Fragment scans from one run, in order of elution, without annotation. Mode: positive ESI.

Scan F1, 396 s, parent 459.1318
- abundant, over 30%: 105.0720	153.1247	163.0735	177.1248	179.0402	185.0808	188.0786	199.0864	201.1637	205.1127	215.0561	215.1116	215.1320	215.1787	227.1772	259.1690	273.2202	274.2182	275.2249	301.1536	311.1313	315.1806	316.1917	329.2415	348.2315	359.2261	393.2745	397.2978	417.2578	427.1863	440.2878	441.3256	442.2647	443.2989	457.2148	457.2725

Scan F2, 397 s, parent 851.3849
- abundant, over 30%: 437.2646	438.2686
- less abundant, 5 to 30%: 223.0271	226.9458	240.1909	287.9482	289.0263	325.1341	366.2322	375.2482	377.2487	434.2452	435.2352	439.2680	511.3268	537.3134	570.1226	688.4073	833.6492	849.4694
- low abundance, up to 5%: 161.1301	201.0546	211.1460	225.1270	259.0563	331.2231	345.2000	349.2005	369.2542	433.2638	434.2950	443.2267	471.2496	526.3146	672.1481	788.3499

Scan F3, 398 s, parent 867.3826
- abundant, over 30%: 437.2656	453.2595	454.2603
- less abundant, 5 to 30%: 135.1197	177.0566	233.0475	257.2253	259.2422	270.1218	285.1628	299.0883	333.1772	343.2213	346.2361	361.2006	375.2512	385.2087	409.1879	421.2621	438.0727	438.2695	439.2664	441.2936	450.2672	455.2670	465.2606	471.2649	481.3810	509.3179	522.3100	544.2452	690.3982	806.8607	852.4891	863.3708	863.4968

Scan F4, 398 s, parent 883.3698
- abundant, over 30%: 453.2603	454.2625
- less abundant, 5 to 30%: 375.2501	455.2635	494.3724	575.2206	869.4860	870.4764	880.5343
- low abundance, up to 5%: 122.0992	149.1349	185.1346	203.1790	218.1658	229.1876	257.2255	273.2224	277.2152	312.2373	339.2353	353.2168	394.2373	434.2828	441.2310	451.2906	456.2740	479.3096	483.2951	536.2396	566.3075	594.2420	708.3363	864.5464	867.4976	880.4659	881.4772

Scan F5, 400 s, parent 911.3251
- abundant, over 30%: 481.2919	482.2954	909.4734
- less abundant, 5 to 30%: 135.1174	175.0764	215.1850	226.9591	242.0450	273.2235	274.2256	287.0948	295.1715	375.2549	439.2814	453.2551	469.1617	478.2299	479.2966	479.3466	483.2940	583.2274	585.2112	587.3744	601.2354	635.3337	765.9412	812.4944	850.4926	869.4622	875.4633	876.4616	876.4950	892.5781	893.4830	894.4901	895.4990

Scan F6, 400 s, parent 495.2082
- abundant, over 30%: 453.2597
- less abundant, 5 to 30%: 295.1293	454.2620	455.2636	479.2859
- low abundance, up to 5%: 107.0472	146.0689	151.0779	163.1521	172.1271	177.1202	191.1044	192.1102	223.0659	256.0663	258.0870	264.1543	276.0239	309.1650	310.1454	321.2211	332.2191	362.1581	371.1573	381.1638	405.2810	412.2204	413.2407	463.2771	464.2227	466.7265	471.2729	475.2669	475.7200	493.2777	493.3378

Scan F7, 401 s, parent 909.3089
- abundant, over 30%: 481.2870	482.2910
- less abundant, 5 to 30%: 201.1588	256.2136	260.9297	269.2130	273.2184	299.2427	311.2320	317.0581	385.1730	387.2630	396.2541	401.2645	419.1853	440.8459	447.2414	453.2735	454.2592	474.2602	483.2856	496.2461	501.3330	545.2800	558.2708	653.3956	673.3499	843.4841	875.4636	889.5651	893.4757	894.4709	895.4854	898.9128	906.4521	907.4730

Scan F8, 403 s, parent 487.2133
- abundant, over 30%: 191.1391	199.0593	273.2195	393.2423	439.2613	449.2659	467.2812	469.2946	470.2986	485.2889
- less abundant, 5 to 30%: 109.1000	121.0979	137.0605	145.1026	147.1163	149.1342	153.0217	163.1143	167.0690	171.1120	187.1467	189.0924	257.2246	274.2214	287.2321	361.1971	411.2486	421.2336	425.2647	439.2753	443.2757	447.2539	455.2694	468.2821	468.3184	471.2965

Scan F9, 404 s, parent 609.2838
- abundant, over 30%: 95.0825	119.0819	123.0908	148.0462	199.0962	208.0297	222.0037	253.1407	270.3219	274.2289	288.1853	300.1256	325.1421	354.1193	379.2246	403.1455	403.2174	427.0328	458.2238	473.7117	477.2191	479.2551	489.3074	516.2352	521.2929	529.2990	566.2491	566.2964	567.3183	573.8407	576.4222	589.2729	589.3253	596.7730	602.1710	607.3369

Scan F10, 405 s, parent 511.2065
- abundant, over 30%: 105.0677	159.1235	172.0461	184.0722	187.0455	190.0537	221.0970	227.0689	235.0017	235.0566	251.1118	272.1204	275.2310	301.1635	355.6667	370.8774	409.2362	416.1889	425.2739	437.1986	449.2318	462.2782	465.2757	467.2609	468.2310	470.2925	475.2755	476.2796	478.3430	479.2763	489.7335	493.7974	508.2698	508.3327	508.5525	509.2810

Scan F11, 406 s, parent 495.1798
- abundant, over 30%: 166.0623	220.0964	271.1759	295.1299	349.1784	375.1932	434.2870	437.2236	463.2456
- less abundant, 5 to 30%: 95.0455	142.0670	147.0935	165.0919	187.1027	189.0538	221.0792	223.1045	226.9474	234.1088	256.1057	302.1415	317.1330	327.2006	361.1678	407.1698	439.2396	459.2287	460.2227	474.2090	475.4317	475.7441	476.3128	479.3662	484.2510	491.2759	493.2752

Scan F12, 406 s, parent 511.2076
- abundant, over 30%: 273.2230	297.2227	315.2171	465.2596	467.2709	468.2757	508.3257	509.2848
- less abundant, 5 to 30%: 95.0882	107.0863	141.0254	144.0757	204.0622	266.0690	271.0907	277.1901	328.0831	354.6656	360.1803	431.1909	459.3780	459.7406	465.3294	467.3095	470.2138	475.2624	477.2209	480.2452	481.7173	487.2708	490.2552	493.2892	493.3289	494.2989	495.2090	504.8061

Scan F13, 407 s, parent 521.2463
- abundant, over 30%: 165.1687	171.0636	173.1257	175.0843	190.0565	191.0673	191.9953	207.0948	227.0899	228.1857	230.9019	243.1172	260.0920	289.1821	309.1895	325.1380	338.8819	349.1198	350.1124	379.1542	388.2393	399.2907	403.1608	407.2382	421.2389	464.2912	465.2779	469.2263	483.4264	486.3182	486.3972	493.2450	495.7937	503.7114	504.2770	519.2911

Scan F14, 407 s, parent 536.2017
- abundant, over 30%: 518.2850	519.2917
- less abundant, 5 to 30%: 105.0698	127.1143	133.0943	137.0580	139.0405	145.0614	187.1490	190.1669	191.0783	213.0733	231.0903	233.0475	244.0615	263.1060	273.2132	275.2377	277.1036	297.1919	299.2398	306.1321	351.1631	423.2472	429.2635	448.2345	463.2714	477.7384	483.3302	493.2671	493.3346	503.2894	517.3035	519.2134	522.2628	534.2632

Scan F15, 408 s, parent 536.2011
- abundant, over 30%: 518.2878	519.2882
- less abundant, 5 to 30%: 156.0486	187.1485	188.1582	213.0725	213.1632	241.1094	244.0550	257.2285	273.2181	275.2375	353.1606	366.1714	398.9208	425.2286	467.2713	477.3193	483.3080	485.2948	486.2974	487.2972	491.2690	493.2861	495.2715	497.2492	503.2959	504.3027	513.4980	515.3365	516.3370	517.3241	520.2877	529.7348	534.2968	534.3495

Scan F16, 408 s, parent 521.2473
- abundant, over 30%: 125.0587	135.1220	151.1072	152.0209	197.0570	215.0937	226.9519	242.0851	249.0853	259.0051	281.9261	282.0531	363.1393	369.0823	385.1754	447.2322	452.3045	459.2200	459.2712	462.2310	463.2369	472.1788	472.7411	477.2294	481.2094	504.2907	506.2956	518.3677	519.2735	519.3118
- less abundant, 5 to 30%: 299.0160	319.9989	421.2252	471.3404	488.3033	503.2746

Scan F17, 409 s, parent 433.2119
- abundant, over 30%: 226.9495	391.1019	431.2762
- less abundant, 5 to 30%: 90.9754	127.1477	133.0964	139.1159	142.1332	144.0397	149.0205	158.9651	165.1250	171.0581	177.0881	184.0746	188.0917	193.0828	256.2137	257.2243	260.0989	274.2346	293.1277	301.1838	343.2395	363.1578	363.2480	370.2564	371.2641	392.1115	396.7178	402.1540	410.2627	413.7199	415.2806	431.3243	433.2141

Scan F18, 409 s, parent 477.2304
- abundant, over 30%: 157.0781	169.1041	188.0672	191.1798	277.0754	338.1272	363.1864	419.2762	429.2546	434.2449	457.2134	461.2587	475.2424	475.3186
- less abundant, 5 to 30%: 127.0311	135.1149	145.0085	147.0764	165.0508	173.0967	178.0745	189.0891	191.0972	249.1667	255.2018	257.0711	275.2175	296.7936	308.1158	375.2312	385.1867	391.2320	459.2712	465.2600	467.2321	468.0970

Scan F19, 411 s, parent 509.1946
- abundant, over 30%: 107.0843	232.1282	235.0582	253.0905	317.1403	359.0033	460.2724	479.2786	482.2243	492.7813	507.2610	507.3284
- less abundant, 5 to 30%: 149.1375	153.0803	154.0641	155.0660	183.0317	191.0701	217.2031	236.0543	241.1173	243.1236	247.0610	273.2249	352.1222	359.2144	367.0480	381.1873	420.2747	438.2105	440.2315	443.2566	448.2895	453.2566	474.2873	483.3217

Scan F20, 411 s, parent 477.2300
- abundant, over 30%: 135.1175	147.1186	149.0281	151.0745	165.0511	165.1304	175.0634	177.1123	189.0882	201.1592	203.1396	214.1640	223.1196	240.1142	265.1579	274.2298	294.1913	311.1871	313.1888	363.2014	376.4162	391.9376	396.2075	405.1851	421.2314	435.1834	435.2415	450.2296	462.2675	475.2929
- less abundant, 5 to 30%: 162.0510	183.0667	218.1366	220.8635	304.1511	413.2728

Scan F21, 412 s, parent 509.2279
- abundant, over 30%: 153.0532	159.1185	191.0701	193.0890	235.0537	249.1640	361.1743	449.2969	456.7294	465.2909	467.3106	488.3301	501.7574	507.3290
- less abundant, 5 to 30%: 147.1177	166.0598	179.1412	187.1518	189.0877	197.0572	221.0971	260.1659	268.1140	280.8449	305.2486	346.1734	362.1867	425.2577	434.2474	446.2065	453.2745	469.2853	470.2917	471.2242	491.2542	491.7085

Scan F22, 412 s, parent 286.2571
- abundant, over 30%: 109.1013	121.0987	126.0309	134.0073	149.1302	186.0917	189.1743	212.0406	219.0948	228.1098	235.0903	237.1143	238.1203	239.1531	245.1817	246.1080	248.7904	249.0447	253.0454	253.1312	266.1892	268.3025	269.2397	269.3050	270.1972	281.1518	284.2967	284.3328

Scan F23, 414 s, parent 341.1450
- abundant, over 30%: 121.0944	124.9877	133.0623	142.1193	151.0780	177.0938	178.0908	189.0960	197.0852	211.1059	215.1056	231.0956	253.1025	257.0430	257.1483	257.1834	265.1029	274.0640	283.1841	299.1540	307.2230	323.3003	325.1418	332.1396	339.1904	339.2449

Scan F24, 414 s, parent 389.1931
- abundant, over 30%: 98.9728	121.0988	135.0805	137.0557	147.1130	149.0194	151.0756	163.1421	179.1013	199.1156	203.1736	229.1216	245.1414	249.0291	252.1031	278.1970	290.1645	306.0767	309.1990	313.2123	319.0390	319.2310	321.1572	341.2011	348.2313	367.2617	386.2936	387.2520
- less abundant, 5 to 30%: 343.2180	348.2817

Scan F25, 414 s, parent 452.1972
- abundant, over 30%: 107.0902	121.1009	135.0805	137.0604	146.0698	161.1304	178.0510	183.1179	199.0735	200.1165	201.0949	213.1606	215.1815	216.0815	220.1072	223.1345	230.1589	249.2112	256.2206	262.1532	273.1062	273.2115	351.2231	355.2132	356.2264	379.1894	379.2242	387.2171	399.2473	419.1538	434.2690	435.2684	436.2759	449.2718	450.2585	450.2914

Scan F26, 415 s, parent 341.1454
- abundant, over 30%: 119.0863	132.0155	139.9854	146.1084	147.0744	151.0756	163.0659	163.1091	194.1631	195.0653	202.1172	209.0986	257.1702	277.1162	280.9085	283.2055	284.2050	301.1501	301.2260	308.1411	317.1263	332.1397	339.1903
- less abundant, 5 to 30%: 145.0999	151.1686	173.1154	207.9120	239.1410	260.1725	261.9761	262.0792	270.9764	337.2615	339.2419

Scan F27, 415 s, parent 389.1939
- abundant, over 30%: 309.2014	387.2487
- less abundant, 5 to 30%: 115.0560	135.1222	149.0234	151.0830	161.0572	187.0757	191.1445	199.1606	201.0944	201.1452	211.0452	215.1816	220.0984	221.1150	263.1400	275.1291	281.0552	297.1545	297.1922	299.0543	309.2598	310.1983	312.2377	321.2607	329.1620	344.2180	345.2414	346.1107	346.1552	346.2488	346.9478	357.1736	369.1632	387.1193

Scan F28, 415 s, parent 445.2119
- abundant, over 30%: 111.0439	113.0945	124.1172	133.1013	134.1028	139.0389	147.1154	149.1318	159.1147	162.0663	171.0627	175.1451	187.1467	189.1644	193.0988	199.1483	201.1632	217.1709	230.1861	239.1841	280.1420	287.2336	311.2338	367.2642	377.2438	378.2446	384.1614	385.2701	386.2737	395.2588	396.2586	409.2721	428.2857	442.2997	443.2117	443.3368

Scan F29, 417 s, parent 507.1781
- abundant, over 30%: 467.2765	468.2781
- less abundant, 5 to 30%: 80.9262	95.0922	109.0993	120.0958	166.9278	167.0809	171.0820	175.1083	179.0828	180.0533	199.1382	202.1200	241.1607	252.1001	252.9950	275.1192	323.1573	347.2582	371.1577	391.1465	411.2156	443.1941	456.2111	459.2379	463.2834	464.2861	466.2103	466.3005	467.4098	469.2795	487.2407	487.3062	487.7284	494.7271

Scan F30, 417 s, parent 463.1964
- abundant, over 30%: 461.2716	461.3235
- less abundant, 5 to 30%: 119.0884	148.1236	161.1279	163.1142	166.1241	171.0612	175.0748	185.0726	185.1268	187.1438	190.1664	198.0586	205.8828	211.0800	215.0853	227.1052	253.1912	256.2271	259.2362	265.1969	271.1009	369.3009	401.7203	425.3012	426.3092	427.2505	436.7625	440.7094	443.3069	444.3384	445.2925	455.2809	456.2451	460.0356

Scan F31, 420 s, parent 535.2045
- abundant, over 30%: 149.0247	157.0671	173.0159	191.0894	195.0152	213.0531	213.0909	227.1741	231.1090	263.0520	263.1464	271.0779	315.0907	324.2240	368.7044	396.3898	441.2566	444.9214	463.2375	465.2856	467.3235	469.2180	475.2803	480.2035	487.3024	493.2929	494.2899	495.2775	495.3514	499.2959	506.2244	510.1090	515.2361	515.3219	533.2780	533.3714

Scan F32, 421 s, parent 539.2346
- abundant, over 30%: 273.2207	493.2921	537.2839
- less abundant, 5 to 30%: 56.9755	121.0979	125.0967	131.0865	159.1161	163.1505	177.0556	179.0706	185.1279	187.1655	188.1532	205.0470	223.0980	224.1052	255.2115	263.0510	269.1367	271.1992	297.1509	348.1422	431.2620	449.2700	450.2700	465.3032	476.2220	479.2430	494.2945	495.2253	495.3000	495.3439	505.2969	506.7888	536.2991

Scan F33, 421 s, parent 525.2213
- abundant, over 30%: 481.3213	482.3282	483.3041	484.3285	522.3484	522.5932	523.3021
- less abundant, 5 to 30%: 90.9832	151.0707	221.1475	226.9671	233.1175	257.1674	261.2197	263.1754	283.1305	296.1399	341.1239	342.1684	379.1661	424.2245	427.1187	432.2620	433.2141	450.2719	457.9976	465.2481	483.7068	489.1969	494.3109	497.3148	501.6907	509.3139	523.2523	523.3436	523.6063

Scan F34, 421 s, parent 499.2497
- abundant, over 30%: 485.3241
- less abundant, 5 to 30%: 109.0989	123.0798	131.0888	137.1326	149.0622	157.0931	173.0761	183.1057	203.1405	211.0972	215.1085	219.1370	224.0522	225.1081	226.9528	243.1639	250.9198	279.1569	285.1530	331.1576	337.2118	368.0742	387.2484	393.2758	399.0723	411.2910	434.2832	439.2866	457.3317	463.2888	464.2885	467.3173	471.3092	480.2689	482.3030

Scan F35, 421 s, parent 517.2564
- abundant, over 30%: 151.0730	225.1105	499.3413	500.3454
- less abundant, 5 to 30%: 167.0693	169.0476	169.0831	170.0866	173.1311	179.0721	185.0804	195.1375	197.1161	198.1185	213.1109	223.1552	226.1123	241.2007	257.2230	275.2386	407.2931	448.2685	449.2506	453.2909	454.3014	461.2653	475.2239	477.2954	479.2878	480.2812	481.3280	497.2855	501.3434	514.3511	515.2744	515.3132

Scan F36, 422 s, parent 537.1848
- abundant, over 30%: 147.1166	200.9929	263.0543	264.0555	273.2199	301.0681	493.2975	494.2993
- less abundant, 5 to 30%: 107.0865	121.0638	165.1280	167.0049	175.1457	189.1586	201.0606	213.0968	219.0069	235.0580	249.0292	257.2250	303.0858	305.1133	366.1111	385.1671	405.2575	412.1705	431.2630	449.2672	451.2137	453.2283	474.2833	481.7354	503.2968	516.3887	520.2710	535.2950

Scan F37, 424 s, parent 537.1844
- abundant, over 30%: 149.1328	177.0509	257.2198	263.0553	273.2187	301.0654	315.0826	488.2988	493.2862	535.2966
- less abundant, 5 to 30%: 120.9829	125.1013	133.1083	155.0340	162.1244	186.1272	202.0975	222.0333	223.0901	225.0410	229.0646	241.1887	260.1310	282.0704	290.2224	311.2121	316.0963	327.0753	331.1181	370.2691	371.1656	443.2799	453.2667	494.2856	496.3217	498.2610

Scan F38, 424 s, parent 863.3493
- abundant, over 30%: 273.2205	345.2357	563.3314	564.3348	569.2449	587.2668	588.2643	589.2705	861.4504
- less abundant, 5 to 30%: 145.0210	155.1108	163.1448	205.0957	226.9540	234.0880	257.0815	269.8739	281.2222	293.1994	321.2376	333.2069	355.1160	373.2501	374.2195	377.2317	428.2631	493.3077	539.2907	540.2892	585.3600	597.2689	653.4474	663.8546	804.4677	857.0115	860.4956

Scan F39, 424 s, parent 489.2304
- abundant, over 30%: 107.0840	109.0266	109.1139	119.0770	151.0733	159.1140	187.0432	191.1094	199.0878	199.1523	203.0916	209.1390	221.1418	233.0054	240.1083	241.0651	256.2113	267.1709	269.2188	287.2322	309.2264	311.2402	333.2868	347.2372	365.2446	366.2641	393.2453	433.2628	439.2748	451.2744	453.2936	457.2946	458.2366	459.2339	487.2319	487.3060

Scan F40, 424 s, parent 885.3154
- abundant, over 30%: 217.1594	255.2061	256.2180	273.2188	274.2233	563.3357	575.2312	593.2382	867.4670	868.4768	869.4732
- less abundant, 5 to 30%: 126.8522	146.1036	159.1189	187.1434	219.1719	257.2253	270.0243	331.1833	388.0793	398.2702	471.2447	481.1417	564.3494	565.3310	577.2921	591.2982	595.2459	649.3085	660.8895	683.2347	824.4788	849.4479	865.5010	881.4879	883.4945

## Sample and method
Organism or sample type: Cyanobacteria
Instrument: maXis
Preparation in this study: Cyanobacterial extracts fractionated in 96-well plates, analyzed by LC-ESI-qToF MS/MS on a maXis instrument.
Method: LC-ESI-qToF MS/MS, maXis
Study: Cyanobacteria
